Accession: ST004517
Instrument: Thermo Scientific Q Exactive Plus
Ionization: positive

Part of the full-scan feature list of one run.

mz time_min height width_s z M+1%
581.834 11.47 7.6e5 3 2 73
531.310 11.47 6.9e5 6 - -
535.315 11.47 6.1e5 4 2 83
539.823 11.47 5.8e5 6 - -
527.053 11.47 5.5e5 6 - -
792.470 11.47 5.2e5 2 - -
526.801 11.47 5.2e5 6 2 76
520.052 11.47 5.1e5 3 2 80
535.566 11.47 5.1e5 6 - -
520.303 11.47 4.8e5 6 - -
531.059 11.47 4.7e5 6 2 74
621.125 11.48 2.5e6 6 2 40
610.118 11.48 2.4e6 6 - -
620.874 11.48 2.1e6 6 2 80
544.330 11.48 1.2e6 7 - -
92.037 11.48 1.0e6 138 - -
608.355 11.48 8.0e5 5 - -
597.348 11.48 7.6e5 5 2 39
616.869 11.48 7.6e5 5 - -
606.113 11.48 7.1e5 5 - -
592.841 11.48 6.6e5 5 2 89
612.612 11.48 6.4e5 5 - -
525.311 11.48 6.4e5 4 2 52
546.322 11.48 6.3e5 3 - -
550.829 11.48 6.2e5 6 - -
597.098 11.48 5.8e5 5 2 91
525.561 11.48 5.8e5 3 - -
537.808 11.48 5.7e5 6 - -
603.847 11.48 5.6e5 4 - -
539.572 11.48 5.3e5 6 - -
546.573 11.48 5.3e5 6 - -
550.578 11.48 5.1e5 6 - -
542.066 11.48 5.0e5 6 2 74
612.360 11.48 4.7e5 5 - -
617.119 11.48 4.7e5 4 - -
643.138 11.49 1.9e6 5 2 39
632.132 11.49 1.8e6 6 - -
631.881 11.49 1.5e6 5 2 102
642.887 11.49 1.4e6 6 2 97
561.836 11.49 8.4e5 6 - -
560.072 11.49 7.5e5 6 - -
572.591 11.49 7.2e5 6 2 69
627.875 11.49 7.1e5 5 - -
561.585 11.49 7.0e5 6 2 62
632.633 11.49 6.8e5 5 - -
536.568 11.49 6.8e5 4 - -
568.586 11.49 6.8e5 6 - -
536.316 11.49 6.7e5 4 2 70
615.105 11.49 6.2e5 5 2 38
557.328 11.49 6.1e5 12 2 72
604.098 11.49 5.8e5 5 2 38
630.117 11.49 5.6e5 5 2 67
560.323 11.49 5.6e5 6 2 45
619.362 11.49 5.6e5 6 - -
614.853 11.49 5.5e5 5 2 84
627.624 11.49 5.3e5 4 - -
623.367 11.49 5.1e5 4 2 91
619.111 11.49 5.1e5 5 2 70
623.618 11.49 5.0e5 4 - -
654.144 11.51 2.1e6 4 - -
665.151 11.51 1.9e6 4 2 48
653.894 11.51 1.7e6 4 2 88
664.900 11.51 1.5e6 3 2 91
558.581 11.51 9.5e5 3 - -
558.330 11.51 8.8e5 6 2 71
583.849 11.51 8.6e5 6 2 41
547.574 11.51 8.5e5 4 - -
602.607 11.51 7.8e5 6 - -
590.599 11.51 7.5e5 6 - -
579.341 11.51 7.2e5 6 2 77
547.325 11.51 7.1e5 6 2 67
649.637 11.51 7.1e5 3 - -
638.881 11.51 6.8e5 4 2 57
649.888 11.51 6.7e5 5 - -
630.368 11.51 6.7e5 4 - -
575.336 11.51 6.6e5 6 2 35
590.348 11.51 6.5e5 6 2 82
654.646 11.51 6.5e5 5 - -
626.111 11.51 6.1e5 4 - -
637.118 11.51 6.1e5 4 - -
645.631 11.51 5.7e5 3 - -
636.867 11.51 5.6e5 4 2 66
568.334 11.51 5.6e5 6 2 85
661.145 11.51 5.5e5 4 - -
634.875 11.51 5.3e5 4 2 96
641.375 11.51 5.2e5 3 - -
575.586 11.51 5.1e5 6 2 62
638.630 11.51 4.8e5 5 2 104
508.181 11.52 2.2e6 3 - -
513.136 11.52 1.9e6 3 - -
676.157 11.52 1.8e6 3 - -
491.154 11.52 1.6e6 3 - -
687.164 11.52 1.4e6 4 2 45
675.907 11.52 1.2e6 4 2 98
686.913 11.52 9.4e5 4 2 100
569.587 11.52 8.6e5 6 - -
613.614 11.52 8.1e5 6 - -
569.336 11.52 7.6e5 6 2 77
605.862 11.52 7.5e5 5 - -
624.620 11.52 7.5e5 5 - -
440.322 11.52 7.5e5 9 1 22
635.627 11.52 7.2e5 5 - -
605.611 11.52 7.2e5 5 - -
580.594 11.52 7.1e5 6 - -
601.354 11.52 6.1e5 10 2 72
601.605 11.52 6.1e5 5 - -
646.633 11.52 6.0e5 5 - -
624.367 11.52 5.9e5 6 2 80
660.895 11.52 5.9e5 3 2 57
616.618 11.52 5.5e5 5 - -
648.124 11.52 5.1e5 4 - -
652.382 11.52 5.1e5 3 - -
659.131 11.52 4.9e5 3 - -
656.638 11.52 4.8e5 4 - -
652.130 11.52 4.7e5 4 2 63
579.754 11.53 1.2e6 5 - -
698.171 11.53 1.1e6 4 - -
709.177 11.53 9.1e5 3 - -
460.264 11.53 8.8e5 3 - -
154.990 11.53 8.7e5 29 - -
591.350 11.53 7.6e5 6 2 85
591.600 11.53 7.5e5 6 - -
698.421 11.53 7.5e5 4 - -
580.340 11.53 6.9e5 8 2 66
602.356 11.53 6.6e5 6 2 90
657.639 11.53 6.0e5 5 - -
708.926 11.53 4.6e5 4 2 138
303.170 11.55 1.8e6 3 1 17
379.295 11.55 1.7e6 3 - -
588.559 11.55 9.3e5 5 - -
588.760 11.55 8.8e5 5 - -
373.274 11.55 8.0e5 5 1 24
597.565 11.55 7.9e5 4 - -
535.728 11.55 7.9e5 6 - -
613.363 11.55 6.9e5 6 2 68
597.164 11.55 6.7e5 4 - -
720.184 11.55 6.5e5 4 - -
731.191 11.55 4.9e5 3 - -
570.949 11.56 1.1e6 4 - -
623.780 11.56 1.1e6 3 - -
482.278 11.56 9.8e5 3 - -
606.170 11.56 8.8e5 4 - -
614.975 11.56 8.3e5 4 - -
561.943 11.56 8.2e5 5 - -
562.144 11.56 8.1e5 5 - -
606.371 11.56 8.1e5 5 - -
571.150 11.56 8.0e5 4 - -
597.365 11.56 8.0e5 4 - -
623.981 11.56 7.7e5 3 - -
579.955 11.56 7.7e5 5 - -
544.533 11.56 7.6e5 3 - -
615.176 11.56 7.4e5 3 - -
553.339 11.56 7.3e5 5 - -
553.539 11.56 6.6e5 5 - -
562.345 11.56 6.4e5 6 - -
553.137 11.56 6.4e5 5 - -
579.554 11.56 6.1e5 4 - -
605.969 11.56 6.0e5 4 - -
570.748 11.56 5.9e5 4 - -
544.733 11.56 5.9e5 5 - -
624.183 11.56 5.4e5 3 - -
668.646 11.56 5.0e5 5 - -
527.328 11.56 4.9e5 3 - -
355.263 11.57 3.4e6 3 1 26
632.586 11.57 7.3e5 4 - -
632.786 11.57 6.9e5 3 - -
659.001 11.57 6.7e5 3 - -
650.397 11.57 6.0e5 4 - -
659.202 11.57 5.9e5 3 - -
650.196 11.57 5.7e5 3 - -
641.191 11.57 5.0e5 3 - -
649.996 11.57 4.9e5 3 - -
571.351 11.57 4.8e5 6 - -
623.580 11.57 4.6e5 4 - -
110.020 11.59 2.3e6 220 - -
552.207 11.59 1.6e6 3 - -
557.162 11.59 1.1e6 3 - -
504.291 11.59 6.6e5 2 - -
668.008 11.59 4.7e5 4 - -
454.353 11.60 6.4e5 2 - -
419.316 11.60 6.0e5 2 - -
237.076 11.63 2.1e6 4 1 12
193.050 11.63 5.2e5 5 - -
437.327 11.63 5.0e5 3 - -
596.235 11.64 1.4e6 3 - -
389.124 11.64 6.0e5 5 - -
601.189 11.64 4.9e5 5 - -
444.296 11.64 4.5e5 6 - -
426.322 11.65 3.0e6 4 1 28
391.285 11.65 2.9e6 4 1 26
221.139 11.67 1.6e6 2 - -
265.165 11.67 1.5e6 2 - -
243.152 11.67 1.2e6 2 - -
133.086 11.67 1.2e6 2 - -
177.113 11.67 9.9e5 2 - -
309.191 11.67 8.7e5 2 - -
199.126 11.67 6.3e5 4 - -
353.218 11.67 5.3e5 2 - -
591.318 11.70 9.1e5 3 - -
640.261 11.70 5.4e5 4 1 35
684.287 11.71 2.3e6 3 1 40
728.313 11.74 2.4e6 3 1 36
279.160 11.74 7.7e5 4 - -
165.091 11.74 5.8e5 3 - -
226.180 11.75 2.3e6 3 - -
772.339 11.75 2.3e6 3 1 37
274.274 11.75 4.7e5 5 - -
830.577 11.78 4.2e6 2 1 56
813.551 11.78 2.4e6 2 1 57
335.237 11.78 2.0e6 2 1 29
816.365 11.78 1.9e6 4 1 39
860.391 11.78 1.7e6 4 1 44
835.533 11.78 1.2e6 4 1 52
466.316 11.78 1.1e6 2 - -
606.362 11.78 5.3e5 3 3 68
742.292 11.78 4.8e5 4 1 42
904.417 11.81 9.8e5 3 1 47
948.443 11.81 8.1e5 3 1 48
417.200 11.81 6.0e5 3 - -
439.213 11.82 1.0e6 2 - -
429.261 11.82 8.5e5 4 1 23
992.470 11.82 7.0e5 2 1 51
461.226 11.83 9.5e5 3 - -
373.274 11.83 8.5e5 3 - -
510.238 11.83 4.8e5 5 2 48
571.291 11.85 2.8e6 5 2 57
549.278 11.85 2.2e6 6 2 61
483.239 11.85 1.2e6 3 - -
540.765 11.85 6.7e5 5 2 67
554.265 11.85 6.6e5 4 2 56
532.251 11.85 6.4e5 4 2 61
615.317 11.86 2.7e6 4 2 61
593.305 11.86 2.6e6 4 2 66
412.291 11.86 1.6e6 7 1 22
505.252 11.86 1.5e6 3 - -
422.290 11.86 1.4e6 4 1 24
405.264 11.86 1.2e6 3 - -
584.791 11.86 9.9e5 4 2 48
606.804 11.86 7.8e5 3 2 56
576.278 11.86 7.5e5 5 2 51
562.778 11.86 7.2e5 5 2 73
430.317 11.86 6.2e5 3 - -
598.291 11.86 6.1e5 4 2 51
496.739 11.86 4.7e5 2 - -
637.331 11.87 1.9e6 4 2 76
659.344 11.87 1.9e6 4 2 60
681.357 11.87 1.4e6 4 2 69
527.265 11.87 1.4e6 6 2 54
628.818 11.87 6.5e5 6 2 63
650.830 11.87 5.3e5 4 - -
672.844 11.87 4.6e5 3 2 62
703.369 11.88 1.2e6 5 2 84
725.382 11.88 1.1e6 3 2 71
747.396 11.88 1.0e6 4 2 85
420.228 11.88 9.0e5 4 - -
769.408 11.88 8.7e5 3 2 80
791.422 11.88 7.1e5 3 2 85
600.294 11.88 5.5e5 5 2 59
556.268 11.88 4.8e5 5 - -
362.327 11.90 4.1e6 2 - -
500.379 11.90 2.9e6 9 1 25
406.353 11.90 1.0e6 4 - -
835.448 11.90 7.0e5 4 2 69
605.250 11.90 6.9e5 4 - -
813.433 11.90 5.8e5 3 2 99
578.281 11.90 5.7e5 5 - -
662.390 11.90 5.0e5 4 - -
483.353 11.91 1.0e6 9 1 27
555.311 11.91 1.0e6 3 - -
329.280 11.91 9.8e5 2 - -
651.029 11.91 7.5e5 7 3 107
533.626 11.91 7.4e5 3 3 77
504.275 11.91 7.3e5 2 - -
636.688 11.91 7.1e5 5 - -
666.039 11.91 6.9e5 5 - -
658.380 11.91 5.5e5 8 - -
680.379 11.91 5.4e5 6 - -
713.162 11.91 5.3e5 3 - -
518.951 11.91 5.3e5 3 3 91
709.730 11.91 4.9e5 5 3 107
724.404 11.91 4.7e5 3 3 117
296.177 11.92 1.1e6 3 - -
577.652 11.92 8.4e5 4 3 82
607.003 11.92 8.4e5 6 3 114
621.678 11.92 8.2e5 6 3 86
592.326 11.92 7.7e5 9 3 94
562.976 11.92 6.9e5 3 3 103
548.636 11.92 6.1e5 3 - -
658.130 11.92 6.1e5 3 - -
695.055 11.92 5.3e5 4 3 117
624.859 11.92 5.3e5 3 2 81
614.103 11.92 5.0e5 3 - -
668.885 11.92 4.8e5 3 - -
636.116 11.92 4.8e5 3 - -
580.977 11.92 4.6e5 4 - -
603.096 11.94 6.1e5 3 - -
250.178 11.94 5.7e5 6 - -
641.348 11.96 1.0e6 5 - -
514.358 11.96 7.5e5 9 - -
783.443 11.96 6.4e5 8 - -
685.039 11.96 6.3e5 4 - -
683.390 11.98 1.6e6 5 - -
722.423 11.98 1.3e6 3 - -
499.232 11.98 1.1e6 3 - -
602.845 11.98 9.1e5 6 - -
735.426 11.98 7.8e5 5 - -
88.076 11.98 7.3e5 5 - -
97.424 11.99 1.9e6 4 - -
171.149 11.99 1.4e6 132 - -
644.378 11.99 1.0e6 4 - -
440.285 11.99 8.0e5 6 - -
669.391 11.99 7.0e5 5 - -
746.432 11.99 6.6e5 6 - -
100.076 11.99 6.0e5 61 - -
650.372 11.99 5.5e5 8 - -
391.284 12.00 3.4e6 4 1 19
260.258 12.00 2.2e6 4 - -
355.263 12.00 1.7e6 2 - -
694.404 12.00 9.1e5 8 - -
694.895 12.00 4.9e5 5 - -
313.237 12.02 5.6e5 4 - -
738.430 12.03 8.5e5 4 - -
764.535 12.03 5.5e5 3 - -
338.217 12.04 1.8e6 4 - -
603.233 12.04 1.8e6 2 - -
302.269 12.05 1.2e6 2 - -
409.279 12.05 6.7e5 5 - -
426.306 12.07 2.1e6 5 1 20
435.311 12.07 5.6e5 4 - -
457.324 12.07 5.4e5 4 - -
479.337 12.08 6.5e5 4 2 37
456.368 12.09 3.9e6 3 1 28
403.321 12.09 3.8e6 3 1 28
385.310 12.09 2.2e6 3 1 28
135.080 12.09 1.4e6 6 - -
421.331 12.09 8.9e5 3 - -
456.332 12.09 7.2e5 2 - -
523.363 12.09 4.6e5 3 2 61
498.363 12.11 9.8e5 7 1 27
439.357 12.11 6.5e5 3 - -
225.196 12.11 5.1e5 3 - -
302.215 12.12 7.7e5 2 - -
316.285 12.12 5.3e5 3 - -
485.268 12.13 1.4e6 2 - -
446.220 12.13 6.9e5 3 - -
254.248 12.13 5.9e5 2 - -
210.185 12.15 1.9e6 4 1 13
401.341 12.16 7.1e5 3 - -
212.237 12.16 4.6e5 5 - -
300.290 12.17 8.8e5 2 - -
332.316 12.19 3.0e6 3 - -
484.363 12.19 1.5e6 3 - -
431.316 12.19 1.0e6 2 - -
478.170 12.20 2.1e6 2 - -
461.144 12.21 2.4e6 3 - -
443.133 12.21 1.6e6 4 - -
453.357 12.21 1.2e6 2 - -
700.595 12.21 6.6e5 4 - -
417.336 12.21 6.5e5 6 - -
683.187 12.21 5.5e5 3 - -
718.206 12.21 4.6e5 4 - -
468.331 12.23 3.5e6 2 1 30
424.305 12.23 2.8e6 3 1 24
371.258 12.23 2.7e6 3 1 27
92.733 12.23 2.0e6 2 - -
97.424 12.23 1.0e6 6 - -
337.252 12.23 7.8e5 2 - -
805.198 12.23 6.8e5 3 - -
389.268 12.23 6.7e5 5 - -
782.933 12.23 6.4e5 2 2 128
91.054 12.23 5.2e5 4 - -
665.376 12.23 4.6e5 3 - -
287.091 12.24 3.4e6 2 - -
728.152 12.24 1.3e6 2 2 80
728.402 12.24 1.2e6 3 - -
772.428 12.24 1.2e6 3 - -
739.158 12.24 1.2e6 2 - -
772.179 12.24 1.1e6 2 - -
750.415 12.24 1.0e6 3 - -
739.409 12.24 9.9e5 3 - -
871.500 12.24 8.4e5 3 - -
750.165 12.24 8.3e5 3 - -
749.913 12.24 6.1e5 2 - -
794.945 12.24 5.9e5 4 - -
630.355 12.24 5.4e5 4 - -
415.321 12.24 5.0e5 5 - -
761.422 12.24 4.8e5 3 - -
200.237 12.25 2.3e6 5 - -
695.133 12.25 1.3e6 5 - -
706.139 12.25 1.2e6 2 - -
706.389 12.25 1.0e6 3 - -
717.397 12.25 9.9e5 4 - -
684.126 12.25 9.0e5 3 - -
694.882 12.25 8.1e5 2 2 83
753.660 12.25 6.8e5 3 - -
705.888 12.25 6.5e5 4 - -
683.875 12.25 6.5e5 3 2 101
695.634 12.25 4.8e5 4 - -
717.647 12.25 4.7e5 2 - -
673.120 12.26 8.8e5 2 - -
